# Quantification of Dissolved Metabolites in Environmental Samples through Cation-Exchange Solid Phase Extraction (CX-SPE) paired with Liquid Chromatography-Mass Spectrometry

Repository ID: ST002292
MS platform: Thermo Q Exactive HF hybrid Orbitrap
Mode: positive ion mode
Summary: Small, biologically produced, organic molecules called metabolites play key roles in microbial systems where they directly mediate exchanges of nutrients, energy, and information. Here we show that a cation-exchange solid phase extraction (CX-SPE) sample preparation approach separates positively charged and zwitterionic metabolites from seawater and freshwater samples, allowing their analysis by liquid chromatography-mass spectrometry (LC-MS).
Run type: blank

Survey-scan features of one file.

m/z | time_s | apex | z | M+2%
180.982 | 993 | 2.0e4 | - | -
404.859 | 993 | 1.8e4 | - | -
335.978 | 993 | 1.4e4 | - | -
207.018 | 994 | 5.8e4 | - | -
126.970 | 994 | 4.3e4 | - | -
141.983 | 994 | 2.7e4 | - | -
208.934 | 995 | 4.0e4 | - | -
193.002 | 996 | 5.7e4 | - | -
396.917 | 996 | 2.8e4 | - | -
276.962 | 996 | 1.8e4 | - | -
167.997 | 997 | 1.5e4 | - | -
270.909 | 997 | 1.4e4 | - | -
254.980 | 1000 | 2.4e4 | - | -
402.016 | 1000 | 1.5e4 | - | -
542.820 | 1000 | 1.5e4 | - | -
450.341 | 1000 | 1.4e4 | - | -
232.998 | 1001 | 1.7e4 | - | -
250.025 | 1001 | 3.5e4 | - | -
369.101 | 1001 | 1.6e4 | - | -
180.109 | 1005 | 2.5e4 | - | -
366.874 | 1006 | 1.4e4 | - | -
400.888 | 1007 | 7.5e4 | 1 | -
399.891 | 1007 | 2.0e4 | - | -
137.071 | 1009 | 1.5e4 | - | -
105.045 | 1012 | 4.5e4 | - | -
322.910 | 1014 | 5.1e4 | - | -
391.961 | 1014 | 1.7e4 | - | -
133.097 | 1016 | 3.2e4 | - | -
239.149 | 1019 | 1.6e4 | - | -
268.250 | 1022 | 1.6e4 | - | -
213.094 | 1022 | 1.5e4 | - | -
61.068 | 1023 | 4.2e4 | - | -
162.907 | 1024 | 1.5e4 | - | -
464.842 | 1028 | 1.7e4 | - | -
105.045 | 1031 | 4.1e4 | - | -
382.877 | 1032 | 2.9e4 | - | -
422.869 | 1033 | 3.9e4 | - | -
244.933 | 1038 | 3.5e4 | - | -
60.067 | 1040 | 1.0e5 | - | -
254.980 | 1042 | 1.4e4 | - | -
